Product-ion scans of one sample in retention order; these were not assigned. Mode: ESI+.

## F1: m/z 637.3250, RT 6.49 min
107.086 = 6
139.078 = 6
249.148 = 10
277.220 = 6
351.215 = 9
423.201 = 9
435.199 = 6
449.210 = 14
463.234 = 8
634.392 = 8
635.280 = 8
635.370 = 32
635.425 = 12
637.322 = 100

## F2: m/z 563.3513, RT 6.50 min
193.118 = 6
213.112 = 8
249.149 = 6
319.191 = 6
363.211 = 8
401.230 = 9
421.259 = 13
446.270 = 7
447.272 = 17
448.278 = 9
505.311 = 9
560.323 = 14
561.340 = 100
563.352 = 94

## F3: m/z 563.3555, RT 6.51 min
191.110 = 6
193.114 = 7
387.214 = 6
419.244 = 7
421.256 = 9
437.262 = 6
445.254 = 8
447.267 = 14
503.300 = 13
505.314 = 13
560.288 = 9
560.322 = 9
561.338 = 100
563.353 = 87

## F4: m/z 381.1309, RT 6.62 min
165.092 = 18
165.128 = 6
263.200 = 11
379.210 = 6
381.129 = 100

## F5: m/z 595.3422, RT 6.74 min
123.042 = 8
125.095 = 8
179.107 = 6
209.116 = 6
227.125 = 6
275.124 = 7
407.239 = 11
425.218 = 11
435.230 = 13
469.240 = 8
592.314 = 11
593.329 = 28
593.442 = 6
595.346 = 100

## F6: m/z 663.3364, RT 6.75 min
81.070 = 3
171.102 = 5
211.095 = 4
227.127 = 7
249.111 = 25
437.220 = 11
438.217 = 5
475.231 = 23
476.238 = 9
622.029 = 4
660.378 = 4
661.377 = 7
661.427 = 5
663.335 = 100

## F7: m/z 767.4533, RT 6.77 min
125.097 = 4
137.099 = 3
227.126 = 4
301.184 = 3
353.229 = 4
437.220 = 5
438.288 = 3
472.262 = 3
488.285 = 4
579.357 = 12
764.428 = 5
765.396 = 9
765.440 = 13
767.451 = 100

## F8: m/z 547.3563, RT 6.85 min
93.072 = 5
109.103 = 5
327.195 = 5
363.226 = 5
429.266 = 5
447.270 = 4
544.310 = 4
545.361 = 100
547.360 = 54

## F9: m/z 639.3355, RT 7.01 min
125.096 = 6
209.118 = 8
217.123 = 6
225.111 = 7
227.128 = 6
313.275 = 6
393.223 = 6
437.212 = 10
438.219 = 6
451.229 = 14
465.250 = 8
636.344 = 8
637.352 = 43
639.339 = 100

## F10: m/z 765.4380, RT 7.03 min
211.089 = 5
227.125 = 13
229.146 = 5
351.211 = 6
437.225 = 6
505.286 = 6
561.341 = 6
577.342 = 8
609.319 = 5
762.413 = 8
762.458 = 7
763.424 = 19
765.446 = 100

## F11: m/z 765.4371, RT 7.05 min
149.093 = 5
227.122 = 5
249.107 = 5
351.213 = 9
395.208 = 5
437.211 = 9
577.337 = 12
600.270 = 5
762.434 = 5
763.430 = 13
765.436 = 100

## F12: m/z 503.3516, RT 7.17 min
125.095 = 4
171.102 = 5
207.061 = 3
215.061 = 3
227.129 = 7
228.129 = 4
313.215 = 10
315.217 = 5
335.220 = 3
371.167 = 7
501.282 = 10
501.320 = 7
501.386 = 4
503.356 = 100

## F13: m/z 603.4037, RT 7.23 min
107.084 = 7
139.116 = 6
227.123 = 7
229.151 = 5
251.129 = 6
601.302 = 12
601.375 = 24
603.405 = 100

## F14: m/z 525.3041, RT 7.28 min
126.101 = 4
147.112 = 5
155.108 = 4
227.127 = 3
257.150 = 3
522.311 = 6
523.328 = 9
525.305 = 100

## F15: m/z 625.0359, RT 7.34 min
477.989 = 4
540.006 = 11
622.028 = 100
623.031 = 18

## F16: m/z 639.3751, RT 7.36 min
133.088 = 2
166.092 = 2
189.127 = 2
340.195 = 1
361.207 = 2
365.133 = 2
371.164 = 2
407.208 = 2
451.226 = 2
595.347 = 2
596.024 = 2
637.374 = 6
637.704 = 2
639.374 = 100

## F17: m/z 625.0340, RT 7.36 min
477.989 = 4
540.006 = 10
622.028 = 100
623.031 = 17

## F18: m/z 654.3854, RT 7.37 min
166.090 = 3
261.130 = 3
365.132 = 5
610.020 = 7
610.360 = 4
610.693 = 4
625.337 = 2
651.375 = 12
652.043 = 5
652.380 = 7
652.714 = 3
654.383 = 100

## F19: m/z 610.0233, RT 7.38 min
89.060 = 2
133.098 = 1
144.078 = 2
247.203 = 2
565.999 = 3
566.334 = 2
566.662 = 2
567.006 = 2
595.334 = 1
607.352 = 4
607.376 = 5
608.011 = 3
608.350 = 7
610.022 = 100

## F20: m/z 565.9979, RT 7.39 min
89.061 = 3
102.067 = 2
121.063 = 3
133.085 = 4
211.092 = 2
379.210 = 2
393.225 = 3
407.202 = 3
423.196 = 4
451.233 = 2
563.358 = 9
563.990 = 11
564.330 = 7
565.996 = 100

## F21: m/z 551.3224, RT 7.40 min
121.061 = 3
133.085 = 7
144.075 = 3
166.090 = 3
177.110 = 3
193.122 = 8
247.208 = 3
451.233 = 4
495.253 = 3
548.366 = 9
549.316 = 18
549.376 = 7
549.652 = 7
551.321 = 100

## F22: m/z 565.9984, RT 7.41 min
89.058 = 2
102.066 = 3
133.085 = 2
144.075 = 2
166.092 = 2
271.147 = 2
423.197 = 3
451.232 = 2
507.273 = 2
541.968 = 2
563.354 = 9
563.985 = 6
564.329 = 7
565.996 = 100

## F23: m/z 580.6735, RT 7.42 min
133.090 = 2
153.087 = 2
155.105 = 2
211.100 = 2
407.204 = 3
536.642 = 2
536.985 = 3
541.297 = 2
577.319 = 7
578.318 = 5
578.353 = 7
578.670 = 5
578.999 = 4
580.673 = 100

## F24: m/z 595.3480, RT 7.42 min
109.100 = 3
125.098 = 4
133.086 = 3
166.089 = 3
345.205 = 3
419.230 = 4
451.295 = 3
495.245 = 5
551.316 = 5
551.650 = 4
592.362 = 4
593.295 = 7
593.382 = 13
595.346 = 100

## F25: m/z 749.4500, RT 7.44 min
89.060 = 3
102.070 = 1
133.087 = 4
146.094 = 1
149.096 = 1
177.112 = 2
227.125 = 1
247.205 = 2
307.149 = 1
466.301 = 1
683.418 = 1
706.387 = 1
747.401 = 3
749.448 = 100

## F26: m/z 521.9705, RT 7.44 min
111.078 = 10
125.061 = 4
151.107 = 5
247.202 = 4
257.149 = 4
285.182 = 5
331.172 = 4
407.208 = 5
463.244 = 5
483.358 = 4
519.331 = 14
519.964 = 11
520.298 = 11
521.970 = 100

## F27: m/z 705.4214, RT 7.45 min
107.085 = 1
124.081 = 1
133.086 = 2
144.077 = 2
149.093 = 1
177.115 = 2
227.201 = 1
279.233 = 1
333.175 = 1
451.227 = 1
644.011 = 1
702.404 = 2
703.418 = 2
705.420 = 100

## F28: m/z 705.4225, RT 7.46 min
87.042 = 1
133.085 = 2
153.092 = 1
163.111 = 1
177.116 = 1
227.201 = 1
247.200 = 1
289.174 = 1
343.229 = 1
644.014 = 2
702.415 = 2
703.326 = 1
703.421 = 1
705.422 = 100

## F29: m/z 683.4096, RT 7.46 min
87.044 = 1
121.064 = 1
165.090 = 2
166.090 = 1
171.103 = 1
227.203 = 2
397.218 = 1
495.341 = 1
640.354 = 1
680.385 = 1
680.467 = 1
680.906 = 1
681.430 = 4
683.410 = 100

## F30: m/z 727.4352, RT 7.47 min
97.103 = 2
121.065 = 1
133.085 = 1
163.113 = 1
171.102 = 2
199.094 = 1
227.130 = 4
227.203 = 4
275.202 = 1
291.235 = 1
724.431 = 3
724.487 = 1
725.434 = 4
727.433 = 100

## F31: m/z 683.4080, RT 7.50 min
95.085 = 4
189.112 = 2
213.113 = 3
227.129 = 3
227.198 = 10
497.325 = 4
680.382 = 5
681.372 = 6
681.421 = 7
683.409 = 100

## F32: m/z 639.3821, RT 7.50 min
99.042 = 2
133.085 = 3
149.137 = 2
213.111 = 2
227.198 = 10
228.204 = 2
381.151 = 3
581.344 = 2
636.382 = 3
637.359 = 11
639.381 = 100

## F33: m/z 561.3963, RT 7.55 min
97.102 = 7
125.095 = 16
127.111 = 7
171.101 = 16
189.112 = 9
227.128 = 38
228.130 = 3
371.242 = 22
372.246 = 6
397.221 = 12
415.235 = 10
541.334 = 10
559.333 = 4
561.397 = 100

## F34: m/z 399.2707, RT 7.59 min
135.116 = 7
165.090 = 5
227.057 = 6
283.266 = 24
284.268 = 6
339.223 = 9
397.282 = 6
399.271 = 100

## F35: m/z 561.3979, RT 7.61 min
125.096 = 5
153.092 = 2
171.101 = 9
189.115 = 3
227.126 = 7
277.180 = 2
345.200 = 3
363.215 = 2
371.237 = 5
397.221 = 4
415.242 = 5
449.286 = 2
559.323 = 6
561.398 = 100

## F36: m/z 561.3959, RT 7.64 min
291.188 = 4
386.179 = 3
505.314 = 4
558.305 = 3
559.339 = 13
561.396 = 100

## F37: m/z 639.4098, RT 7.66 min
107.085 = 4
193.123 = 4
259.163 = 4
341.203 = 6
363.178 = 4
607.382 = 5
637.386 = 12
639.409 = 100

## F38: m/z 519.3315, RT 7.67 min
184.071 = 4
516.823 = 4
517.307 = 15
517.370 = 100
519.332 = 77

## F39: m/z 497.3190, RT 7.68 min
85.062 = 5
95.048 = 6
165.088 = 5
433.188 = 5
494.321 = 6
494.814 = 8
495.336 = 11
497.319 = 100

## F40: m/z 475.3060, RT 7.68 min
95.083 = 5
337.288 = 6
473.345 = 100
475.305 = 83

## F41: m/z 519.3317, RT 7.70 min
135.116 = 4
227.127 = 12
245.140 = 5
289.138 = 4
359.217 = 5
517.319 = 16
517.372 = 56
519.332 = 100

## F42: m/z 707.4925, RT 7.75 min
107.085 = 1
153.088 = 1
167.106 = 1
189.127 = 1
227.130 = 1
345.238 = 4
385.176 = 1
704.425 = 1
705.438 = 3
707.491 = 100

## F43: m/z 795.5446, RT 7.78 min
792.488 = 1
793.435 = 2
793.489 = 2
795.543 = 100

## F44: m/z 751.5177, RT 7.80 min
184.072 = 1
226.953 = 1
227.129 = 2
748.436 = 1
749.436 = 5
751.519 = 100

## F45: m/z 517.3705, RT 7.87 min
317.206 = 3
401.235 = 3
497.342 = 3
515.296 = 5
515.371 = 9
517.372 = 100

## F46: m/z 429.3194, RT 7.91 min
311.296 = 12
427.284 = 5
429.319 = 100

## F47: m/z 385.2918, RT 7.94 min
109.063 = 5
324.331 = 18
355.217 = 10
373.223 = 8
385.293 = 100

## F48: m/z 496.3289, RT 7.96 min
225.072 = 4
493.281 = 11
493.354 = 27
494.348 = 10
496.329 = 100

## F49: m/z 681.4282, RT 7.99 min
127.114 = 6
493.333 = 4
677.476 = 4
678.481 = 20
679.417 = 12
681.435 = 100

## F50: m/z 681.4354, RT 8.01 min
125.097 = 4
211.094 = 7
663.406 = 6
677.484 = 6
678.429 = 7
678.484 = 27
679.410 = 16
679.438 = 16
681.434 = 100

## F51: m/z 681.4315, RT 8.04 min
197.079 = 3
266.147 = 3
494.331 = 3
678.481 = 17
679.410 = 13
681.432 = 100

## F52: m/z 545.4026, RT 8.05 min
154.131 = 5
171.102 = 5
215.129 = 16
227.131 = 9
245.139 = 5
283.268 = 20
284.270 = 6
542.455 = 5
543.337 = 10
545.404 = 100

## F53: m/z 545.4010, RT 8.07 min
95.086 = 7
109.101 = 4
177.128 = 5
215.129 = 10
227.127 = 8
243.211 = 5
283.262 = 14
375.170 = 8
399.241 = 6
429.257 = 5
509.288 = 5
543.329 = 9
543.373 = 8
545.401 = 100

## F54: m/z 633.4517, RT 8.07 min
181.086 = 7
235.129 = 5
317.173 = 7
630.377 = 6
631.418 = 14
633.450 = 100

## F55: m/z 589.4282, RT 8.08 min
558.016 = 5
586.372 = 6
587.367 = 11
587.555 = 7
589.429 = 100

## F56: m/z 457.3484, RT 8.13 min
109.065 = 5
457.350 = 100

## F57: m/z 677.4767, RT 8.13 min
165.089 = 6
200.956 = 7
336.871 = 5
503.301 = 6
619.446 = 7
675.380 = 12
675.431 = 9
677.481 = 100

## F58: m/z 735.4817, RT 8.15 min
184.074 = 27
185.077 = 8
317.206 = 5
531.259 = 10
532.266 = 5
733.422 = 10
735.486 = 100

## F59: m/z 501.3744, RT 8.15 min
375.167 = 8
499.378 = 5
501.377 = 100

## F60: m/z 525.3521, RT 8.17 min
125.097 = 3
163.110 = 4
181.084 = 2
209.117 = 3
323.163 = 2
375.171 = 4
511.346 = 2
522.600 = 4
523.322 = 4
525.350 = 100

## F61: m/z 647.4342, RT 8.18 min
227.126 = 3
335.204 = 3
439.359 = 3
531.257 = 7
532.269 = 3
644.404 = 3
645.401 = 7
647.434 = 100

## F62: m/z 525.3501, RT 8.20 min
95.086 = 2
128.954 = 2
209.116 = 2
262.924 = 2
375.170 = 3
463.295 = 2
522.598 = 5
523.251 = 3
523.358 = 4
523.598 = 3
525.349 = 100

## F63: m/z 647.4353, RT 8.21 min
140.069 = 5
203.156 = 4
531.260 = 8
543.247 = 6
645.425 = 13
647.433 = 100

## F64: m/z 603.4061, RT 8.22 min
532.260 = 8
601.370 = 9
603.410 = 100

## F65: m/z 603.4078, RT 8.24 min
532.260 = 7
565.353 = 4
601.371 = 17
603.403 = 100

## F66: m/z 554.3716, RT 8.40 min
164.926 = 3
283.265 = 3
367.293 = 3
550.628 = 3
551.360 = 6
551.634 = 19
552.412 = 3
552.646 = 5
554.372 = 100

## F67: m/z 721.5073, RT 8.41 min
184.074 = 11
718.466 = 4
719.454 = 9
721.508 = 100

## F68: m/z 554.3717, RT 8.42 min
133.102 = 2
199.133 = 3
551.358 = 3
551.634 = 18
552.364 = 2
552.638 = 4
554.371 = 100

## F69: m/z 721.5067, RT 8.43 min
184.072 = 6
351.215 = 4
519.264 = 5
718.436 = 7
719.432 = 12
721.506 = 100

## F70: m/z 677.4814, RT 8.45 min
193.121 = 3
200.951 = 6
209.154 = 3
674.400 = 4
675.441 = 6
677.481 = 100

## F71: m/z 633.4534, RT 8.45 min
630.388 = 2
631.423 = 6
633.455 = 100

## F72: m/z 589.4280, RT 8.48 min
147.115 = 2
411.363 = 37
412.368 = 7
429.379 = 5
558.021 = 2
587.388 = 3
587.549 = 6
589.429 = 100

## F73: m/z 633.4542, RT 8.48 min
128.955 = 2
505.316 = 2
631.417 = 10
633.453 = 100

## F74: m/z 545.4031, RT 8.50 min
156.079 = 1
313.204 = 1
371.248 = 1
447.294 = 2
485.260 = 1
505.336 = 1
543.329 = 1
545.403 = 100

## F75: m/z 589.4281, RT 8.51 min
317.173 = 2
318.174 = 2
411.363 = 26
412.363 = 10
558.017 = 4
586.049 = 2
587.348 = 4
587.392 = 4
587.542 = 10
589.431 = 100

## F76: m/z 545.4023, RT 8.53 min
383.295 = 2
384.296 = 2
543.355 = 3
545.403 = 100

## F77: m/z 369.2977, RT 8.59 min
324.327 = 7
369.296 = 100

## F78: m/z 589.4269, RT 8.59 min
317.174 = 6
558.016 = 9
586.055 = 4
587.383 = 9
587.547 = 22
589.428 = 100

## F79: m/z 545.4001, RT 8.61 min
97.067 = 4
216.922 = 5
543.329 = 5
543.375 = 5
545.403 = 100

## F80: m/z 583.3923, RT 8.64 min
255.209 = 2
311.296 = 9
312.296 = 3
558.026 = 6
580.385 = 4
581.328 = 5
581.365 = 3
583.392 = 100

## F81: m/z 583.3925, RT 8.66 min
140.070 = 2
181.090 = 1
283.264 = 3
311.296 = 3
558.018 = 4
580.389 = 1
581.377 = 1
583.392 = 100

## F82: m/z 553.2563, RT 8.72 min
298.344 = 6
419.188 = 4
550.374 = 3
550.628 = 75
551.629 = 33
553.257 = 100

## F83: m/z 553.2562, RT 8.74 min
419.183 = 5
550.628 = 100
551.362 = 5
551.632 = 44
553.258 = 75

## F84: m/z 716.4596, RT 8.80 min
176.995 = 6
184.074 = 23
195.002 = 18
283.267 = 7
713.453 = 11
716.461 = 100

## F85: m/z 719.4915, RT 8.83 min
184.074 = 15
195.008 = 3
716.459 = 37
716.880 = 3
716.964 = 38
717.462 = 21
717.968 = 4
719.491 = 100

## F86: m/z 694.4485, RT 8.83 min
133.085 = 4
211.092 = 5
282.280 = 4
283.266 = 9
299.258 = 4
313.280 = 4
359.227 = 4
680.589 = 6
691.427 = 5
691.472 = 7
692.449 = 6
692.511 = 4
694.445 = 100

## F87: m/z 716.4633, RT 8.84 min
121.104 = 7
184.073 = 32
195.003 = 27
264.934 = 6
283.262 = 20
679.450 = 7
713.412 = 11
713.455 = 11
714.459 = 10
714.514 = 6
716.457 = 100

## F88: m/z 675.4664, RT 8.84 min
672.433 = 57
672.939 = 40
673.438 = 25
673.933 = 3
675.465 = 100

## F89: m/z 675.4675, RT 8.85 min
200.955 = 5
672.434 = 49
672.936 = 47
673.435 = 26
673.930 = 6
675.466 = 100

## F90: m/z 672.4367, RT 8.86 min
200.951 = 5
283.266 = 9
669.476 = 5
672.437 = 100

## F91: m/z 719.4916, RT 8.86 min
184.073 = 26
277.183 = 4
401.236 = 5
704.201 = 4
716.466 = 39
716.960 = 18
717.385 = 5
717.485 = 12
719.494 = 100

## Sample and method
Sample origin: Homo sapiens
Acquired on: maXis
Preparation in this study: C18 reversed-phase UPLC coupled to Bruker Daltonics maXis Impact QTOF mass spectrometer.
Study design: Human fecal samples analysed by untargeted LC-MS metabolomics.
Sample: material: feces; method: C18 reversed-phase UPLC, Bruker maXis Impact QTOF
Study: ONR - Human- QTOF
Tags: human, fecal
MassIVE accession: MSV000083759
